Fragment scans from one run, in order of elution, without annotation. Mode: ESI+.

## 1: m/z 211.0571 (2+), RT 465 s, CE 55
56.966 (27), 70.066 (4), 81.071 (2), 85.992 (3), 95.086 (4), 97.992 (2), 131.997 (3), 132.033 (3), 150.008 (29), 168.018 (12), 173.023 (5), 176.023 (3), 178.078 (56), 179.086 (100), 180.089 (17), 191.034 (2)

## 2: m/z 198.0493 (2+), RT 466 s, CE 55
56.966 (16), 70.066 (17), 97.008 (43), 106.992 (34), 125.003 (64), 141.070 (26), 148.019 (15), 152.062 (45), 153.070 (100), 154.074 (20), 169.065 (17), 174.985 (85), 176.014 (57), 178.078 (31), 179.086 (32), 194.024 (18), 304.862 (20), 304.883 (15)

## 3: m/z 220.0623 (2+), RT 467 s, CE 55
93.070 (21), 97.008 (20), 104.908 (34), 120.081 (22), 121.102 (23), 165.070 (21), 174.025 (96), 174.985 (89), 178.078 (90), 179.086 (97), 180.089 (21), 192.035 (49), 197.041 (22), 203.143 (100), 204.147 (22), 206.747 (25), 215.966 (21), 416.464 (20)

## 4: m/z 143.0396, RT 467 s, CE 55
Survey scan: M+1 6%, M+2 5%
60.987 (15), 66.086 (10), 78.998 (47), 84.960 (48), 97.008 (99), 102.014 (13), 120.024 (87), 134.932 (10), 138.034 (100), 143.040 (16)

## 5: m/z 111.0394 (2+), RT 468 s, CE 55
65.571 (32), 68.953 (100), 68.998 (28), 70.942 (77), 78.995 (37), 84.045 (28), 85.002 (30), 88.953 (29), 89.187 (26), 96.531 (56), 100.025 (43), 105.004 (59), 105.536 (80), 156.597 (26), 166.067 (28), 175.311 (32), 208.769 (48), 209.441 (27)

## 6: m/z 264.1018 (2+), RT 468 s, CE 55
56.966 (4), 165.070 (7), 178.078 (63), 179.086 (100), 180.089 (14), 219.175 (8), 229.050 (3), 241.050 (10), 259.061 (5), 264.103 (3), 278.081 (3), 280.098 (6), 282.113 (31), 283.097 (3), 283.116 (2), 298.108 (3), 300.123 (11), 305.129 (4)

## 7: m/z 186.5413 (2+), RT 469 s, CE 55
78.998 (18), 83.086 (7), 88.022 (20), 97.008 (66), 106.993 (14), 120.024 (12), 121.008 (21), 125.003 (26), 139.018 (25), 148.019 (19), 160.019 (34), 176.014 (100), 183.035 (9), 194.024 (25), 199.030 (18), 203.747 (13), 204.009 (23), 304.876 (10)

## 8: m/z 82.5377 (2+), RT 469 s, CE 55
55.055 (13), 56.966 (100), 58.505 (7), 62.025 (5), 67.511 (14), 71.030 (51), 71.530 (5), 72.029 (6), 74.029 (3), 76.516 (8), 80.035 (13), 80.932 (6), 82.538 (12), 100.025 (17), 101.025 (3), 118.035 (4), 121.958 (5), 148.969 (4)

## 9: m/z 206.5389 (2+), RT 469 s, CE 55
56.966 (22), 57.071 (22), 72.123 (17), 81.070 (33), 95.086 (22), 99.584 (17), 104.908 (20), 105.070 (52), 116.053 (33), 119.085 (18), 122.096 (17), 127.054 (17), 178.078 (96), 179.049 (35), 179.086 (100), 196.019 (17), 225.054 (21), 304.872 (20)

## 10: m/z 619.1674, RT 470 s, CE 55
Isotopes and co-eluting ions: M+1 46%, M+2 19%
56.966 (5), 97.008 (5), 108.024 (4), 118.008 (25), 120.024 (9), 131.040 (38), 136.019 (19), 147.035 (4), 162.008 (5), 175.987 (6), 176.014 (4), 178.078 (57), 179.086 (100), 180.089 (8), 241.054 (10), 255.033 (4), 273.044 (12), 283.097 (4)

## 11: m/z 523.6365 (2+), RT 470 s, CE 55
86.061 (10), 86.097 (6), 132.066 (14), 171.992 (7), 175.987 (4), 178.078 (41), 179.086 (100), 180.089 (8), 190.002 (13), 202.094 (2), 208.013 (2), 213.018 (2), 241.054 (4), 253.054 (2), 271.064 (2), 273.043 (5)

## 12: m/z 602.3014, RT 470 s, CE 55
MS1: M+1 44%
74.024 (2), 102.055 (3), 110.072 (6), 154.907 (2), 178.078 (42), 179.086 (100), 180.089 (8)

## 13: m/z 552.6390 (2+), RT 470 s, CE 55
153.981 (2), 171.992 (27), 178.078 (65), 179.086 (100), 180.089 (14), 190.002 (44), 195.008 (4), 208.013 (4), 213.018 (4), 241.054 (5), 273.044 (6), 304.874 (2)

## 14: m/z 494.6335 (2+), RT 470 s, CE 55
171.992 (3), 175.987 (7), 176.014 (4), 178.078 (56), 179.086 (100), 180.089 (14), 190.002 (13), 193.997 (6), 208.013 (3), 241.054 (9), 253.054 (5), 255.033 (3), 259.064 (3), 263.082 (6), 271.064 (6), 273.043 (10), 336.054 (5), 354.065 (6)

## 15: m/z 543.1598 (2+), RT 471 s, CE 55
171.044 (6), 171.992 (9), 172.028 (4), 178.078 (56), 179.086 (100), 180.089 (13), 189.055 (7), 190.002 (26), 208.013 (7), 213.018 (3), 241.053 (2), 255.030 (3), 273.041 (4), 312.050 (4)

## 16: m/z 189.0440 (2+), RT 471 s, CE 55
56.966 (39), 72.960 (3), 84.081 (4), 85.992 (3), 113.987 (7), 131.997 (8), 150.008 (31), 168.018 (12), 173.024 (4), 178.078 (64), 179.086 (100), 180.089 (17)

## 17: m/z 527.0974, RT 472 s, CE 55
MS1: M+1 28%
56.966 (90), 70.066 (3), 71.976 (4), 84.081 (2), 86.097 (2), 153.981 (4), 171.992 (42), 178.078 (18), 179.086 (31), 180.089 (6), 190.002 (100), 195.008 (9), 208.013 (16), 213.019 (15), 241.054 (8), 255.033 (3), 273.043 (8)

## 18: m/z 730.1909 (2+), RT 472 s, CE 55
153.981 (3), 171.044 (3), 171.992 (28), 172.028 (2), 178.078 (64), 179.086 (100), 180.089 (11), 189.055 (2), 190.002 (43), 195.008 (4), 208.013 (4), 213.019 (5), 241.054 (6), 255.033 (2), 259.064 (2), 273.043 (7)

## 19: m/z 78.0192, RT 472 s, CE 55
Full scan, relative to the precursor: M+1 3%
51.793 (17), 53.420 (15), 56.060 (14), 56.966 (22), 60.504 (15), 72.938 (17), 74.375 (19), 74.439 (16), 76.186 (17), 78.019 (100)

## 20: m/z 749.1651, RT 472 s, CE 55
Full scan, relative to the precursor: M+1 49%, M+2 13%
56.966 (100), 153.981 (3), 171.992 (46), 178.078 (12), 179.086 (22), 190.002 (80), 195.008 (11), 208.013 (6), 213.018 (11), 241.054 (15), 255.033 (5), 259.064 (4), 273.043 (18), 291.054 (3)

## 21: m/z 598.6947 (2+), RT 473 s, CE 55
125.071 (3), 171.992 (5), 178.078 (59), 179.086 (100), 180.089 (11), 190.002 (11), 209.129 (4), 229.049 (3), 265.086 (10), 282.112 (4), 283.097 (21), 301.107 (3), 304.866 (3), 308.092 (17), 326.103 (22), 331.108 (4), 349.119 (3), 456.160 (2)

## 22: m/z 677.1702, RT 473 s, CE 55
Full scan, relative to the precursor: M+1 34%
56.966 (4), 70.066 (4), 97.008 (8), 136.019 (4), 160.019 (5), 162.008 (5), 175.029 (6), 176.014 (44), 178.078 (62), 179.086 (100), 180.089 (14), 187.030 (11), 194.024 (14), 199.030 (6), 215.024 (8), 233.035 (6), 273.043 (4), 304.882 (4)

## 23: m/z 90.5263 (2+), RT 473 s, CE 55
56.966 (59), 65.039 (23), 65.724 (13), 67.511 (18), 68.367 (13), 68.414 (15), 68.953 (69), 71.311 (14), 72.938 (13), 87.005 (33), 88.005 (14), 101.069 (13), 106.806 (14), 113.964 (100), 115.964 (13), 129.092 (13), 131.974 (37), 154.990 (13)

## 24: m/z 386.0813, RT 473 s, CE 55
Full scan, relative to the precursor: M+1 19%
120.024 (3), 136.019 (2), 146.072 (6), 164.014 (3), 178.078 (51), 179.086 (100), 180.090 (10), 181.093 (3)

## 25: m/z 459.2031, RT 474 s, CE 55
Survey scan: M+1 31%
110.072 (8), 178.078 (62), 179.086 (100), 180.089 (11)

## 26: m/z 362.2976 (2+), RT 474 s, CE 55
57.071 (17), 58.066 (15), 67.055 (9), 81.071 (30), 84.081 (21), 85.066 (14), 95.086 (7), 102.092 (44), 123.117 (20), 140.144 (7), 145.050 (30), 178.078 (36), 179.086 (100), 180.089 (12), 202.108 (41), 283.263 (54), 284.267 (8), 340.321 (16)

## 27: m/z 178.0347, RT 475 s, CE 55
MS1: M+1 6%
73.029 (72), 101.024 (100), 176.062 (78)

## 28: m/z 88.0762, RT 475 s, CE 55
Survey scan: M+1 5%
51.060 (1), 66.034 (1), 70.066 (1), 84.982 (1), 88.076 (100)

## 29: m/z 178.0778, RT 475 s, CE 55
73.029 (1), 101.024 (1), 152.062 (1), 176.062 (1), 178.078 (100)

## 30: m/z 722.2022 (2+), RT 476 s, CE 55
165.070 (2), 174.025 (12), 178.078 (45), 179.086 (100), 180.089 (12), 192.035 (5)

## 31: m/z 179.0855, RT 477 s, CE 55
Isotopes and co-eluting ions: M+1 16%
177.070 (3), 179.086 (100)

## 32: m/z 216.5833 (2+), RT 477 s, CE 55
97.008 (7), 138.995 (5), 139.018 (5), 148.019 (5), 158.049 (7), 176.014 (56), 176.059 (5), 178.078 (71), 179.086 (100), 180.089 (13), 183.044 (4), 185.060 (6), 187.076 (59), 188.079 (5), 194.024 (19), 199.030 (9), 205.086 (20), 231.065 (5)

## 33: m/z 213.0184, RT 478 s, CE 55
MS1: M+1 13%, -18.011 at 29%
56.966 (100), 71.976 (6), 72.938 (3), 89.964 (3), 97.992 (2), 165.070 (28), 166.073 (5), 167.086 (3), 171.992 (11), 176.062 (3), 177.070 (3), 178.078 (29), 179.086 (41), 180.089 (9), 187.076 (4), 190.003 (44), 208.013 (10), 213.018 (7)

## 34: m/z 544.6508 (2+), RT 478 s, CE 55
165.070 (3), 174.025 (12), 178.078 (45), 179.086 (100), 180.089 (15), 192.036 (4), 202.841 (3)

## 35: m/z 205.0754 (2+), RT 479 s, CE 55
97.008 (41), 121.008 (11), 125.003 (21), 139.018 (28), 148.019 (11), 149.024 (50), 160.019 (29), 176.014 (100), 177.017 (12), 178.078 (70), 179.086 (69), 180.089 (12), 187.076 (34), 194.024 (31), 203.549 (14), 222.019 (15), 227.025 (11), 304.876 (13)

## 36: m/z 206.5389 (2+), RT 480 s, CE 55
65.896 (29), 71.860 (26), 81.259 (28), 88.022 (40), 105.070 (37), 148.163 (27), 178.078 (63), 179.085 (100), 180.089 (49), 208.099 (44), 216.392 (26), 216.869 (26), 225.043 (29), 227.022 (44), 281.669 (33), 304.870 (32), 343.519 (28), 376.693 (27)

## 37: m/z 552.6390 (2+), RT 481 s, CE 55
153.981 (3), 171.992 (31), 178.078 (58), 179.086 (100), 180.089 (12), 190.002 (42), 195.008 (3), 202.384 (4), 208.013 (5), 213.018 (4), 241.053 (4), 273.043 (4), 304.881 (2)

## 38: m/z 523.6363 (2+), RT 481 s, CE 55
86.061 (6), 171.992 (15), 175.987 (5), 178.078 (53), 179.086 (100), 180.089 (12), 189.087 (4), 190.002 (32), 208.013 (7), 213.018 (3), 213.055 (6), 231.065 (9), 241.054 (7), 253.053 (3), 255.033 (2), 271.064 (3), 273.044 (6), 310.072 (3)

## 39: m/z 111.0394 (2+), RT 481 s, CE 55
51.952 (37), 55.055 (58), 60.956 (39), 63.424 (38), 67.005 (38), 68.953 (56), 68.998 (38), 69.071 (54), 70.943 (82), 78.995 (54), 83.050 (38), 83.061 (85), 96.531 (100), 105.004 (61), 105.537 (45), 106.004 (44), 107.235 (40), 200.787 (39)

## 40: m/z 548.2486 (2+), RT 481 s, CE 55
166.098 (6), 178.078 (46), 179.086 (100), 180.089 (14), 187.076 (37), 188.079 (3), 205.086 (14), 213.055 (5), 228.102 (2), 231.065 (14), 249.076 (2), 325.155 (4)

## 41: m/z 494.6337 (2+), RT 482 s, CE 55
70.066 (12), 127.087 (3), 171.992 (3), 175.987 (6), 178.078 (47), 179.086 (100), 180.089 (15), 190.002 (9), 193.997 (4), 208.013 (2), 241.053 (5), 253.053 (4), 263.082 (12), 271.064 (5), 273.043 (7), 304.874 (5), 336.055 (3), 354.065 (5)

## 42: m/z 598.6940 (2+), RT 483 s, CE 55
114.055 (10), 171.992 (4), 178.078 (44), 179.086 (100), 180.089 (13), 190.002 (7), 202.293 (2), 209.129 (3), 265.086 (6), 282.113 (3), 283.097 (11), 285.113 (3), 308.092 (10), 310.108 (3), 326.103 (10), 328.118 (3)

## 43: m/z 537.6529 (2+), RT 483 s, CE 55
160.028 (3), 161.012 (3), 167.997 (3), 171.992 (5), 178.078 (57), 179.086 (100), 180.089 (17), 186.008 (39), 187.011 (2), 190.002 (8), 204.018 (31), 209.024 (7), 227.034 (4), 364.086 (4)

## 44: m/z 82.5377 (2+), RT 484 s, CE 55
55.055 (13), 56.966 (100), 58.505 (7), 60.958 (4), 65.704 (5), 67.511 (20), 68.405 (5), 71.030 (51), 71.071 (4), 72.029 (6), 76.516 (13), 79.019 (4), 80.035 (13), 82.538 (13), 100.025 (19), 108.465 (4), 118.035 (7), 121.958 (6)

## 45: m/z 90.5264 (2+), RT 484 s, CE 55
56.966 (49), 65.039 (18), 65.735 (16), 65.789 (16), 65.858 (15), 68.506 (15), 68.953 (52), 71.288 (15), 71.878 (16), 74.346 (15), 76.086 (14), 77.483 (16), 77.520 (16), 98.513 (18), 113.964 (100), 115.964 (17), 131.975 (41), 154.990 (21)

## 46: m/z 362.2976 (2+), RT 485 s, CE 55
57.071 (10), 58.066 (6), 62.061 (7), 67.055 (5), 81.071 (30), 84.081 (19), 95.086 (8), 102.092 (100), 123.117 (28), 128.107 (5), 145.050 (5), 178.078 (12), 179.086 (36), 180.089 (4), 202.107 (7), 283.263 (38), 284.267 (7), 340.321 (9)

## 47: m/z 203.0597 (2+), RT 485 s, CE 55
56.966 (19), 72.961 (2), 97.008 (4), 125.003 (2), 142.018 (16), 160.028 (55), 161.032 (2), 176.014 (10), 178.039 (25), 178.078 (63), 179.086 (100), 180.089 (14), 183.044 (6), 194.025 (3), 304.870 (4)

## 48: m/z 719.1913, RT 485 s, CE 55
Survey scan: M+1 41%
56.966 (45), 143.002 (6), 160.028 (7), 161.012 (22), 167.997 (7), 171.992 (3), 178.039 (3), 178.078 (16), 179.023 (4), 179.086 (33), 180.089 (4), 186.008 (94), 190.002 (4), 204.018 (100), 205.022 (3), 209.024 (22), 222.029 (4), 227.034 (10)

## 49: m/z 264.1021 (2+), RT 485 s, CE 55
165.070 (13), 178.078 (61), 179.086 (100), 180.089 (11), 203.143 (4), 219.174 (12), 241.016 (3), 264.102 (5), 271.097 (3), 278.081 (3), 280.097 (5), 282.112 (32), 283.098 (3), 283.117 (4), 284.128 (7), 300.123 (17), 302.139 (6), 305.129 (5)

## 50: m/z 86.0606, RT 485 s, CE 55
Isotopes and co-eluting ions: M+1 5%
68.050 (1), 69.034 (13), 86.061 (100)

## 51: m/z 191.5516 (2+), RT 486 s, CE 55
56.966 (25), 105.070 (4), 105.963 (18), 119.050 (5), 131.069 (3), 133.065 (5), 142.018 (16), 157.990 (6), 160.028 (51), 165.070 (5), 169.065 (10), 176.000 (3), 178.039 (19), 178.078 (81), 179.086 (100), 180.089 (17), 183.044 (8), 304.882 (5)

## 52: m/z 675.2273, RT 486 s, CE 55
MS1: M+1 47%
138.071 (3), 146.039 (3), 164.050 (25), 178.078 (24), 179.086 (56), 180.089 (4), 187.066 (2), 187.102 (8), 189.045 (7), 190.029 (2), 213.082 (2), 214.065 (5), 231.092 (100), 232.076 (4), 232.095 (4), 249.103 (3), 257.071 (3)

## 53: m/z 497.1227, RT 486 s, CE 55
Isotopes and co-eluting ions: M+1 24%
56.966 (33), 84.081 (3), 142.018 (3), 143.002 (6), 160.028 (8), 161.012 (19), 167.997 (7), 178.078 (12), 179.023 (4), 179.086 (25), 180.089 (5), 186.008 (100), 204.018 (98), 205.021 (3), 209.024 (19), 222.028 (3), 227.034 (10), 231.092 (3)

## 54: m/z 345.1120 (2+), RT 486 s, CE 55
56.966 (11), 81.071 (3), 143.002 (5), 160.028 (3), 161.012 (6), 167.997 (7), 178.078 (75), 179.086 (100), 180.089 (15), 186.008 (63), 187.011 (3), 202.381 (5), 202.392 (3), 204.018 (45), 209.023 (8), 227.034 (3), 304.870 (5), 364.087 (4)

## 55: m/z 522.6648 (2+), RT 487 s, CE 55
86.061 (7), 87.045 (2), 142.018 (3), 143.002 (3), 160.028 (5), 161.012 (4), 167.997 (5), 178.078 (53), 179.086 (100), 180.089 (13), 186.008 (57), 202.458 (4), 204.018 (46), 209.024 (7), 227.034 (3), 364.086 (7)

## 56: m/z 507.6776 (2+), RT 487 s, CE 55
86.061 (12), 87.045 (5), 143.002 (2), 160.028 (4), 161.012 (4), 167.997 (4), 178.078 (36), 179.086 (100), 180.089 (12), 186.008 (50), 187.011 (2), 204.018 (43), 209.024 (8), 227.034 (4), 304.882 (2), 364.085 (6)

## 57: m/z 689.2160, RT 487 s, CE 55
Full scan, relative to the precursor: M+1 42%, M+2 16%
56.966 (30), 70.066 (3), 142.018 (3), 143.002 (7), 160.028 (8), 161.012 (17), 167.997 (8), 178.078 (4), 179.023 (4), 179.086 (11), 186.007 (100), 187.011 (2), 204.018 (83), 209.023 (21), 222.029 (3), 227.034 (8), 364.086 (3)

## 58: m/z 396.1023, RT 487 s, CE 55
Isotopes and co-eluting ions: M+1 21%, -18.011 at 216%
70.066 (4), 78.998 (3), 97.008 (12), 116.071 (6), 120.024 (2), 146.039 (3), 148.055 (8), 164.050 (35), 166.066 (3), 174.034 (38), 178.078 (62), 179.086 (100), 180.089 (12), 187.066 (4), 192.045 (55), 215.060 (2), 218.024 (4)

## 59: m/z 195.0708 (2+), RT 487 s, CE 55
56.966 (15), 135.044 (24), 144.051 (34), 152.062 (8), 162.061 (28), 164.050 (15), 165.070 (10), 167.086 (50), 177.070 (17), 178.078 (48), 179.086 (100), 180.089 (12), 188.041 (8), 189.045 (5), 190.002 (9), 205.077 (5), 231.092 (35), 304.873 (6)

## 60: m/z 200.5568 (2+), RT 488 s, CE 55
71.353 (11), 74.311 (16), 78.998 (17), 86.097 (17), 97.008 (100), 112.076 (13), 120.024 (17), 131.975 (17), 160.055 (27), 175.030 (12), 176.014 (11), 177.017 (18), 178.009 (13), 178.066 (18), 178.078 (14), 179.086 (12), 203.037 (56), 304.878 (36)

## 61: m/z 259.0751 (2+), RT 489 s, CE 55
56.966 (5), 99.971 (5), 117.981 (5), 129.018 (2), 178.078 (85), 179.086 (100), 180.089 (17), 202.730 (7), 223.043 (3), 241.054 (22), 242.057 (3), 253.053 (8), 255.033 (9), 271.028 (2), 271.064 (9), 273.043 (23), 291.054 (5), 304.874 (5)

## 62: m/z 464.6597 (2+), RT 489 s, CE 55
161.012 (2), 167.997 (2), 176.014 (4), 178.078 (45), 179.086 (100), 180.089 (15), 186.008 (40), 187.011 (2), 203.076 (4), 203.088 (3), 204.018 (31), 209.023 (6), 243.056 (10), 304.878 (4), 364.086 (7)

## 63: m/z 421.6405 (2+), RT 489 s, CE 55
142.018 (3), 160.028 (19), 167.998 (2), 178.039 (9), 178.078 (49), 179.086 (100), 180.089 (13), 183.045 (4), 186.008 (23), 204.018 (20), 209.023 (4), 227.033 (3), 364.085 (4)

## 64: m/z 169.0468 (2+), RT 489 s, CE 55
56.966 (37), 70.066 (9), 97.008 (5), 98.061 (3), 117.981 (3), 146.040 (5), 161.012 (5), 163.066 (17), 164.050 (100), 178.078 (14), 179.086 (17), 185.087 (7), 187.066 (14), 187.102 (18), 203.615 (5), 203.627 (5), 304.861 (4), 304.881 (5)

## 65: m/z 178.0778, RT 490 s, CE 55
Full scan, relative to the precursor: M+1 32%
176.062 (1), 178.078 (100)

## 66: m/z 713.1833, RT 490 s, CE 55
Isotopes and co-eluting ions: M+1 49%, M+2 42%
178.078 (31), 179.086 (100), 180.089 (8), 209.974 (2)

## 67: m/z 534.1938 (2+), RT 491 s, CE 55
163.066 (15), 164.050 (28), 178.078 (52), 179.086 (100), 180.089 (12), 189.045 (8), 190.029 (3), 203.337 (3), 207.056 (9), 233.035 (2)

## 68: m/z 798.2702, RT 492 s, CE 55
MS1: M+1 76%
56.966 (32), 154.018 (16), 156.033 (24), 172.028 (29), 174.044 (27), 178.078 (37), 179.086 (100), 200.023 (36), 207.081 (25), 218.034 (87), 225.091 (27), 241.054 (56), 251.070 (37), 255.033 (16), 259.065 (20), 269.081 (25), 273.044 (60), 287.092 (22)

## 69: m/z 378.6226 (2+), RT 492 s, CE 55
99.971 (2), 178.078 (38), 179.086 (100), 180.089 (11), 241.054 (7), 253.054 (7), 255.033 (3), 259.065 (2), 271.064 (6), 273.043 (6), 304.872 (3)

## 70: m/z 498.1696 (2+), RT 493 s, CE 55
120.081 (3), 178.078 (39), 179.086 (100), 180.089 (16), 186.008 (12), 204.018 (11), 241.054 (8), 253.054 (10), 255.034 (2), 259.064 (3), 271.064 (11), 273.044 (10), 296.059 (3), 304.868 (3)

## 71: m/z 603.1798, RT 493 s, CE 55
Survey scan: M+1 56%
56.966 (39), 110.072 (2), 142.018 (3), 143.002 (6), 160.028 (8), 161.012 (20), 167.997 (8), 178.078 (22), 179.023 (5), 179.086 (46), 180.089 (6), 186.008 (100), 187.011 (2), 204.018 (96), 205.022 (3), 209.023 (19), 222.029 (3), 227.034 (9)

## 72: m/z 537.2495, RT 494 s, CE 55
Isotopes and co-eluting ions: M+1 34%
84.081 (3), 85.040 (2), 130.065 (100), 131.069 (3), 132.081 (3), 159.092 (2), 169.097 (7), 170.060 (4), 178.078 (45), 179.086 (84), 180.089 (7), 186.008 (3), 204.018 (2)

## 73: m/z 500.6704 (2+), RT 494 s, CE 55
70.066 (7), 86.061 (3), 91.055 (2), 116.071 (14), 119.050 (3), 136.076 (13), 167.997 (2), 178.078 (31), 179.086 (100), 180.089 (7), 186.008 (22), 204.018 (18), 209.023 (3), 304.873 (2), 364.085 (3)

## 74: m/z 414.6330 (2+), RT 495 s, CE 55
128.002 (2), 146.013 (2), 162.061 (2), 164.023 (8), 164.050 (2), 178.078 (45), 179.086 (100), 180.089 (15), 182.034 (4), 188.041 (4), 241.054 (2), 253.054 (2), 273.044 (3)

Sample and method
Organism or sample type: Bacteroides fragilis
MS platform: Thermo Q-Exactive HF
Preparation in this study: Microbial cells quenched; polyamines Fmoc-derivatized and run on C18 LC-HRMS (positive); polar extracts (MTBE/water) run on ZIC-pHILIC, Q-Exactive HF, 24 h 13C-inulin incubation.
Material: microbial cells
Treatment: 13C-labelled inulin tracer
Method: Fmoc-derivatization-LC-HRMS
Time: 24 h
Strain: ATCC 25285
Dataset: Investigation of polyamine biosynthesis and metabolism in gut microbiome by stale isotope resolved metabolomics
